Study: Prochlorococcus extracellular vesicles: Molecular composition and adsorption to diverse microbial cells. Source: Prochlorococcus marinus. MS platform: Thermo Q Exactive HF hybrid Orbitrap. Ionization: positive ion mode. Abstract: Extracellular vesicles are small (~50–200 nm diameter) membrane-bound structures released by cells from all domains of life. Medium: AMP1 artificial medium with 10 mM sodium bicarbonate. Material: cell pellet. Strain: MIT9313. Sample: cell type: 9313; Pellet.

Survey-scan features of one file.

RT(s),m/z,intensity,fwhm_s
820,200.042,5.2e5,111
820,241.019,4.4e5,93
820,269.011,3.8e5,110
820,231.983,2.7e5,80
820,142.052,2.7e5,117
820,437.997,1.8e5,89
820,223.021,1.7e5,95
820,350.017,1.1e5,87
820,438.998,9.0e4,90
820,233.980,8.1e4,55
820,542.941,6.1e4,77
821,240.022,4.4e5,92
821,222.024,1.5e5,91
821,396.005,6.8e4,79
822,314.997,2.1e5,98
823,271.008,1.1e5,93
823,439.995,8.3e4,77
823,232.984,8.0e4,83
823,365.947,7.6e4,75
823,179.997,7.2e4,89
823,83.015,6.7e4,115
823,100.025,6.3e4,111
823,152.031,6.1e4,111
824,500.139,1.3e5,8
824,240.998,6.3e4,95
825,94.547,1.9e5,22
826,158.173,1.2e5,27
826,181.051,9.2e4,235
828,207.073,7.6e4,36
828,156.042,7.1e4,16
829,181.048,1.1e5,122
830,97.992,2.6e5,133
830,255.046,1.2e5,21
831,166.046,2.4e5,104
831,282.101,8.6e4,20
834,340.960,1.4e5,7
834,475.962,6.3e4,9
834,339.926,5.7e4,7
835,282.970,2.5e5,10
835,473.964,1.1e5,9
835,341.994,9.4e4,8
835,223.945,7.7e4,8
835,429.974,7.4e4,8
837,284.004,5.5e5,9
837,224.979,4.1e5,9
837,348.967,2.3e5,7
837,327.993,1.6e5,7
837,442.883,1.3e5,4
837,266.006,1.2e5,10
837,364.065,9.6e4,10
837,226.976,7.8e4,8
837,242.977,6.9e4,9
837,329.991,6.7e4,6
837,401.869,5.8e4,4
837,574.331,5.7e4,12
837,327.027,5.6e4,8
838,384.934,1.9e5,10
838,281.920,7.7e4,37
838,386.931,7.5e4,41
838,115.060,7.4e4,11
838,287.669,6.5e4,7
838,542.848,6.3e4,30
838,292.014,4.8e5,31
838,322.946,3.4e5,38
838,404.987,2.2e5,37
838,540.852,1.0e5,29
838,353.937,7.1e4,27
838,657.829,6.2e4,26
840,221.008,6.3e5,26
840,144.982,5.4e5,272
840,146.980,2.4e5,328
840,219.187,1.0e5,115
841,218.975,2.8e5,27
841,395.950,2.4e5,17
841,336.001,2.1e5,18
841,161.970,1.7e5,28
841,301.028,9.6e4,18
841,179.010,9.4e4,18
841,406.984,8.8e4,36
841,510.846,8.4e4,18
841,701.860,7.6e4,23
841,424.895,6.5e4,19
841,220.024,6.4e4,24
842,481.903,6.7e5,14
842,292.942,6.5e5,20
842,204.995,5.0e5,28
842,366.909,4.5e5,16
842,470.882,4.2e5,26
842,575.977,4.1e5,9
842,469.918,4.1e5,14
842,407.936,4.0e5,16
842,396.914,4.0e5,30
842,511.895,3.9e5,18
842,535.895,3.8e5,17
842,596.897,3.6e5,14
842,699.908,3.6e5,12
842,367.958,3.6e5,15
842,460.983,3.1e5,9
842,711.891,2.9e5,13
842,293.991,2.8e5,17
